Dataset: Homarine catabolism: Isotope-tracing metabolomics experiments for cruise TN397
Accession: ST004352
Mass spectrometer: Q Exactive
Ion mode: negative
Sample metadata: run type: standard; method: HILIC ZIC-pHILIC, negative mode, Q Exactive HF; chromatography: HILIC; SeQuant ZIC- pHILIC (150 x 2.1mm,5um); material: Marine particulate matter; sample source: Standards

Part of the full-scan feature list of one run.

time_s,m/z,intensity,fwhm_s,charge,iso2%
137,133.0511,2.0e6,4,-,-
137,134.0352,1.9e6,4,-,-
137,121.0510,1.9e6,4,-,-
137,118.0401,1.8e6,4,-,-
137,148.0509,1.4e6,4,-,-
137,163.0619,1.4e6,4,-,-
137,124.0507,1.2e6,6,-,-
137,122.0350,1.2e6,4,-,-
137,171.0667,1.1e6,4,-,-
137,157.0513,1.1e6,4,-,-
137,175.0620,1.0e6,4,-,-
137,130.0402,1.0e6,6,-,-
137,136.0508,9.9e5,9,-,-
137,90.0087,9.2e5,4,-,-
137,123.0555,8.5e5,8,-,-
137,135.0668,8.3e5,4,-,-
137,150.0666,8.1e5,6,-,-
137,61.9960,7.3e5,177,-,-
137,172.0623,7.1e5,4,-,-
137,177.0777,6.9e5,4,-,-
137,108.0557,6.7e5,8,-,-
137,159.0669,6.5e5,8,-,-
137,186.0781,6.2e5,8,-,-
137,162.0667,5.3e5,6,-,-
138,189.0769,6.2e5,7,-,-
139,103.0390,6.9e6,7,1,20
139,131.0341,4.4e6,7,1,13
139,134.0464,7.8e5,21,-,-
145,117.0548,1.2e6,10,1,-
148,80.9641,8.3e5,9,-,-
153,87.0441,8.4e5,40,1,-
154,80.9641,9.2e5,18,-,-
166,105.0448,7.6e5,37,-,-
166,131.0348,6.1e5,26,-,-
168,61.0166,9.3e5,5,-,-
169,80.9641,8.1e5,4,-,-
170,82.0400,1.9e6,34,-,-
170,110.0350,6.7e5,25,-,-
170,66.0086,6.4e5,21,-,-
173,118.0401,6.8e5,28,-,-
174,80.9641,1.0e6,6,-,-
178,241.0833,6.3e5,35,1,-
179,125.0347,3.9e6,37,1,-
179,61.0175,6.3e5,6,-,-
189,61.9872,3.9e6,11,-,-
190,61.0166,9.9e5,12,-,-
201,76.9869,5.1e5,5,-,-
207,138.0665,8.5e5,19,-,-
207,108.0557,5.3e5,29,-,-
216,136.0508,7.0e5,34,1,-
216,122.0350,6.2e5,7,1,-
223,107.0353,4.2e6,5,1,-
223,132.0559,2.1e6,5,1,-
223,120.0558,1.3e6,5,-,-
223,133.0511,1.2e6,5,-,-
223,80.9641,1.1e6,14,-,-
223,105.0448,1.1e6,16,-,-
223,131.0355,1.0e6,5,-,-
223,130.0402,9.6e5,6,1,-
223,122.0350,7.3e5,5,-,-
223,90.0087,6.0e5,8,-,-
223,157.0514,6.0e5,6,-,-
224,61.0175,6.1e5,8,-,-
225,61.0166,9.8e5,8,-,-
231,61.9872,4.3e6,43,-,-
233,115.0391,1.1e6,22,-,-
235,82.0400,1.7e6,28,-,-
235,61.0167,7.4e5,6,-,-
235,66.0086,5.8e5,10,-,-
235,122.0350,5.1e5,19,-,-
236,134.0464,4.0e6,30,-,-
237,164.1075,1.6e6,8,1,-
237,80.9641,1.0e6,7,-,-
239,61.9872,4.2e6,14,-,-
245,61.0167,7.2e5,9,-,-
247,92.0243,9.6e5,11,-,-
257,102.0267,8.5e5,7,-,-
257,132.0558,1.3e6,14,-,-
264,122.0350,5.0e5,12,-,-
269,132.0559,1.5e6,21,-,-
269,130.0402,8.1e5,23,-,-
273,82.0400,2.1e6,21,-,-
273,120.0558,1.0e6,34,-,-
273,81.0447,8.9e5,120,-,-
273,122.0350,5.2e5,9,-,-
275,126.9041,3.5e7,9,-,-
275,73.0284,7.1e6,34,-,-
275,188.9051,6.6e5,9,-,-
276,248.9735,2.7e7,479,-,-
276,61.0007,7.6e5,37,-,-
276,61.0175,5.4e5,16,-,-
278,80.9641,8.8e5,34,-,-
282,61.9872,5.5e6,50,-,-
289,135.0304,3.1e6,19,-,-
294,80.9641,8.8e5,23,-,-
296,120.0558,1.0e6,22,-,-
296,76.9869,6.9e5,4,-,-
296,97.0397,5.0e5,14,-,-
298,61.0166,9.9e5,11,-,-
299,61.0175,7.2e5,10,-,-
305,91.0291,2.3e6,45,-,-
305,132.0559,1.5e6,27,1,-
306,82.0400,1.8e6,29,-,-
306,120.0558,1.3e6,13,-,-
309,61.9872,4.3e6,9,-,-
309,87.0441,9.1e5,77,-,-
311,95.0240,5.4e5,71,-,-
313,91.0291,2.3e6,19,-,-
319,134.0464,7.6e6,19,1,-
326,61.0167,1.1e6,6,-,-
327,107.0358,1.1e6,4,-,-
327,80.9641,1.1e6,68,-,-
331,61.9872,4.5e6,28,-,-
331,123.0555,9.2e5,22,-,-
331,147.0669,7.5e5,5,-,-
331,90.0087,7.0e5,4,-,-
332,82.0400,1.8e6,7,-,-
336,157.0513,8.0e5,11,-,-
336,133.0511,1.3e6,11,-,-
336,171.0670,7.3e5,6,-,-
337,106.0400,2.9e7,11,1,1
337,83.0240,5.7e6,16,1,-
337,107.0353,5.2e6,11,1,-
337,91.0291,3.5e6,15,-,-
337,82.0400,2.7e6,10,-,-
337,65.0134,2.5e6,25,-,-
337,92.0243,2.5e6,17,-,-
337,132.0559,2.4e6,11,1,7
337,120.0558,1.7e6,11,1,-
337,145.0512,1.7e6,10,-,-
337,76.9869,1.6e6,4,-,-
337,105.0448,1.5e6,11,-,-
337,121.0510,1.4e6,11,-,-
337,136.0508,1.3e6,11,-,-
337,131.0355,1.3e6,10,-,-
337,68.0130,1.2e6,17,-,-
337,130.0402,1.2e6,11,-,-
337,110.0350,1.1e6,10,-,-
337,134.0352,1.1e6,6,-,-
337,82.0287,1.0e6,16,-,-
337,118.0401,1.0e6,11,-,-
337,66.0086,9.7e5,9,-,-
337,150.0666,9.5e5,10,-,-
337,122.0351,9.3e5,11,-,-
337,148.0509,9.2e5,11,-,-
337,111.0553,9.2e5,18,-,-
337,124.0507,9.1e5,17,-,-
337,163.0619,9.0e5,11,-,-
337,95.0241,9.0e5,21,-,-
337,159.0670,7.9e5,11,-,-
337,90.0087,7.4e5,8,-,-
337,107.0241,7.1e5,16,-,-
337,97.0397,7.0e5,16,-,-
337,186.0781,6.5e5,11,-,-
337,65.9974,6.4e5,14,-,-
337,175.0620,6.2e5,8,-,-
337,96.0557,6.1e5,16,-,-
337,135.0668,5.9e5,9,-,-
337,138.0664,5.7e5,14,-,-
337,67.0290,5.4e5,16,-,-
337,108.0557,5.3e5,10,-,-
337,108.0192,5.2e5,10,-,-
340,112.0506,4.0e6,18,-,-
340,81.0447,1.1e6,61,-,-
343,249.9770,5.9e5,365,-,-
344,101.0428,4.9e5,16,-,-
347,283.2648,5.8e5,257,-,-
354,255.2334,7.5e5,274,1,-
355,91.0291,2.5e6,7,-,-
359,135.9443,6.5e5,127,-,-
360,95.9791,5.4e5,190,-,-
361,61.0166,1.5e6,7,-,-
361,101.0760,1.2e6,7,-,-
361,61.9960,9.2e5,249,-,-
365,76.9869,1.2e6,6,-,-
371,61.9872,5.5e6,33,-,-
372,101.0046,8.8e5,33,-,-
372,61.0011,6.9e5,7,-,-
375,100.0395,1.3e6,55,-,-
376,90.0087,5.2e5,23,-,-
377,83.0240,4.0e6,12,-,-
377,91.0291,2.2e6,31,-,-
377,131.0355,9.4e5,18,-,-
377,136.0508,9.3e5,25,-,-
377,105.0447,9.0e5,33,-,-
377,130.0402,8.1e5,30,-,-
377,148.0509,7.7e5,27,-,-
377,147.0668,6.9e5,11,-,-
377,171.0671,6.0e5,26,-,-
377,157.0513,5.4e5,29,-,-
378,101.0233,4.4e8,62,1,-
379,73.0284,2.1e6,75,-,-
379,61.0007,9.4e5,68,-,-
379,135.9443,6.7e5,53,-,-
382,100.9699,2.0e6,5,-,-
382,61.0166,1.6e6,6,-,-
382,101.0758,1.5e6,5,-,-
382,61.0175,8.4e5,6,-,-
382,101.0779,8.2e5,6,-,-
383,103.0276,2.9e6,23,1,-
383,117.0183,1.3e6,67,-,-
384,121.0511,1.0e6,18,-,-
384,186.0782,5.0e5,20,-,-
385,83.0128,1.9e6,54,-,-
386,61.9872,5.0e6,6,-,-
388,66.0086,6.9e5,9,-,-
389,101.0048,7.5e5,15,-,-
389,61.9872,4.9e6,6,-,-
390,101.0424,6.6e5,22,-,-
391,61.9952,9.1e6,1494,-,-
393,62.9962,6.7e6,1494,-,-
396,61.0007,8.8e5,24,-,-
399,61.9872,4.7e6,69,-,-
403,91.0291,1.7e6,6,-,-
404,82.0400,1.7e6,13,-,-
404,146.0716,8.9e5,4,-,-
407,61.0166,7.4e5,8,-,-
414,166.0538,2.5e6,601,-,-
417,91.0291,1.6e6,19,-,-
417,61.0167,8.2e5,5,-,-
419,190.0619,4.9e5,5,-,-
420,146.0716,6.5e5,5,-,-
423,103.0390,5.0e5,4,-,-
429,66.0086,5.7e5,12,-,-
434,172.0069,1.2e7,10,1,5
436,80.9641,1.3e6,47,-,-
436,61.0167,1.0e6,7,-,-
437,61.0175,6.0e5,6,-,-
439,148.0431,9.5e5,13,-,-
443,111.0190,8.6e6,14,1,-
443,128.0344,6.3e6,16,1,-
444,155.0092,9.5e6,13,-,-
445,103.0390,9.3e7,15,1,-
445,85.0284,3.8e6,15,1,-
448,61.0007,6.3e5,21,-,-
451,83.0240,2.5e6,10,1,-
451,130.0865,2.1e6,13,1,-
451,182.0489,1.8e6,14,1,7
451,91.0291,1.7e6,43,1,-
451,122.9749,1.1e6,15,-,-
451,95.9512,1.1e6,14,-,-
451,121.0510,7.9e5,5,-,-
451,136.0508,5.9e5,10,-,-
451,130.0403,5.7e5,4,-,-
451,96.9591,5.6e5,13,-,-
451,105.0449,5.5e5,14,-,-
451,118.0401,5.4e5,4,-,-
451,66.0086,5.0e5,8,-,-
451,122.0351,5.0e5,7,-,-
453,244.0500,6.8e5,14,-,-
455,61.0167,9.1e5,5,-,-
456,102.0271,1.1e6,4,1,-
462,146.0452,1.9e6,24,-,-
468,105.0448,5.6e5,8,-,-
470,61.9872,3.2e6,14,-,-
478,89.0233,1.0e6,12,1,-
480,80.9641,6.5e5,8,-,-
482,91.0291,1.7e6,8,-,-
482,66.0086,5.5e5,5,-,-
485,80.9157,4.6e6,10,-,-
485,78.9178,3.6e6,10,-,-
485,142.9165,5.1e5,10,-,-
486,140.9185,5.2e5,10,-,-
490,61.9872,2.7e6,11,-,-
491,61.0167,6.6e5,6,-,-
493,267.0740,3.7e6,15,1,2
493,80.9641,8.1e5,38,-,-
498,137.0348,6.2e6,12,1,-
498,93.0448,4.0e6,12,1,-
498,61.9872,3.1e6,68,-,-
501,91.0291,1.2e6,20,-,-
511,132.0559,1.3e6,43,-,-
513,146.0815,1.2e6,14,-,-
515,116.0707,9.8e5,6,-,-
517,116.0707,1.2e6,7,1,-
522,94.9796,1.1e7,529,-,-
522,61.0011,4.9e5,18,-,-
525,76.9689,7.5e5,501,-,-
529,61.0166,6.7e5,15,-,-
529,233.1031,5.5e5,15,1,-
530,172.9574,1.3e6,30,-,-
531,95.9791,6.1e5,159,-,-
533,121.0510,7.9e5,9,-,-
539,91.0291,1.2e6,48,-,-
540,61.0172,6.1e5,4,-,-
544,107.0357,6.5e5,7,-,-
548,71.0127,8.1e5,6,-,-
549,80.9641,8.5e5,10,-,-
550,180.0662,1.6e6,11,1,-
553,128.0708,8.8e5,8,1,-
560,107.0353,1.3e6,27,-,-
561,61.9872,2.6e6,54,-,-
563,164.0381,1.4e6,12,-,-
568,187.1084,4.0e6,12,1,-
575,114.0551,8.2e5,10,1,-
575,103.0390,7.3e5,9,-,-
584,103.0390,8.5e5,11,-,-
585,219.0874,2.7e6,9,1,1
590,91.0291,8.5e5,16,-,-
590,82.0400,5.7e5,10,-,-
592,80.9641,8.4e5,39,-,-
592,383.1150,1.6e6,14,1,-
595,80.9641,8.2e5,5,-,-
598,95.9791,5.7e5,36,-,-
599,105.0448,5.4e5,16,-,-
600,91.0291,1.1e6,7,-,-
600,82.0400,6.9e5,12,-,-
600,145.0512,6.1e5,30,-,-
601,80.9641,7.7e5,14,-,-
603,172.9574,1.4e6,44,-,-
603,61.0167,6.1e5,7,-,-
613,103.0390,1.5e7,9,1,-
613,117.0184,5.1e6,9,1,-
613,160.0609,4.9e6,8,1,-
613,203.0559,2.8e6,9,1,-
613,85.0284,1.7e6,9,1,-
613,142.0502,7.8e5,8,1,-
613,73.0284,7.5e5,12,-,-
614,61.0167,7.9e5,5,-,-
619,118.0500,6.8e5,10,-,-
623,91.0291,1.0e6,48,-,-
623,82.0400,6.3e5,59,-,-
626,80.9641,7.2e5,8,-,-
632,61.9872,2.4e6,50,-,-
633,157.0360,1.0e6,12,1,-
638,61.0167,7.0e5,5,-,-
644,61.0007,6.1e5,29,-,-
645,154.0615,1.3e6,18,1,-
650,90.9703,5.0e5,14,-,-
651,288.1207,1.9e6,16,1,2
651,118.0500,1.3e6,14,1,-
651,117.0183,7.0e5,20,1,-
651,103.0390,6.8e5,18,-,-
654,91.0291,9.1e5,18,-,-
662,95.9791,5.9e5,64,-,-
663,187.0608,1.3e6,14,1,-
663,61.0167,6.8e5,14,-,-
663,131.0454,5.3e5,10,-,-
666,61.9959,5.7e5,139,-,-
666,61.0175,4.9e5,13,-,-
667,61.9872,2.3e6,9,-,-
667,80.9641,7.7e5,26,-,-
667,121.0510,6.3e5,7,-,-
667,103.0390,6.1e5,14,-,-
667,90.9703,5.9e5,20,-,-
667,146.0716,5.3e5,4,-,-
668,145.0611,7.8e5,22,-,-
668,93.0335,6.5e5,8,1,-
669,173.0450,2.4e6,13,1,-
674,61.9872,2.1e6,6,-,-
674,91.0291,8.8e5,14,-,-
674,130.0501,8.7e5,14,1,-
679,103.0390,5.5e5,10,1,-
689,172.9574,1.5e6,84,-,-
693,88.0393,6.6e5,5,-,-
693,95.9791,5.6e5,77,-,-
694,94.9893,7.5e5,25,-,-
696,61.9872,2.2e6,21,-,-
696,80.9641,7.7e5,28,-,-
696,88.0393,6.8e5,5,-,-
696,318.0964,6.6e5,10,1,-
696,171.0059,6.2e5,11,-,-
705,96.9687,7.3e5,35,-,-
705,103.0390,5.8e5,149,-,-
708,61.0167,9.6e5,4,-,-
709,90.9703,7.4e5,37,-,-
711,61.9871,2.0e6,12,-,-
714,107.0353,2.0e6,58,1,-
714,132.0559,1.2e6,57,-,-
714,80.9640,1.1e6,5,-,-
714,82.0287,6.8e5,6,-,-
718,61.9871,2.0e6,13,-,-
718,80.9641,9.3e5,7,-,-
718,90.9703,7.8e5,8,-,-
718,61.0172,6.4e5,4,-,-
720,306.0770,5.1e5,16,-,-
725,146.0451,9.5e5,15,-,-
727,90.9703,8.1e5,8,-,-
727,61.0167,5.9e5,12,-,-
729,341.1095,2.0e6,11,1,3
730,82.0400,7.0e5,50,-,-
731,61.9872,2.0e6,15,-,-
731,91.0291,1.4e6,58,-,-
731,65.0133,1.2e6,19,-,-
731,145.0512,8.0e5,19,-,-
731,148.0509,5.1e5,44,-,-
731,131.0355,5.0e5,16,-,-
731,105.0448,5.0e5,58,-,-
739,166.0286,3.1e6,10,1,4
739,61.0166,7.5e5,4,-,-
741,174.0879,5.7e5,13,-,-
742,83.0240,2.4e6,15,-,-
742,92.0243,9.1e5,8,-,-
742,68.0130,8.4e5,15,-,-
742,66.0086,5.0e5,6,-,-
742,122.0350,5.0e5,18,-,-
744,131.0817,6.6e5,12,-,-
745,61.9872,2.0e6,4,-,-
745,132.0294,9.7e5,13,1,-
751,61.9872,1.7e6,7,-,-
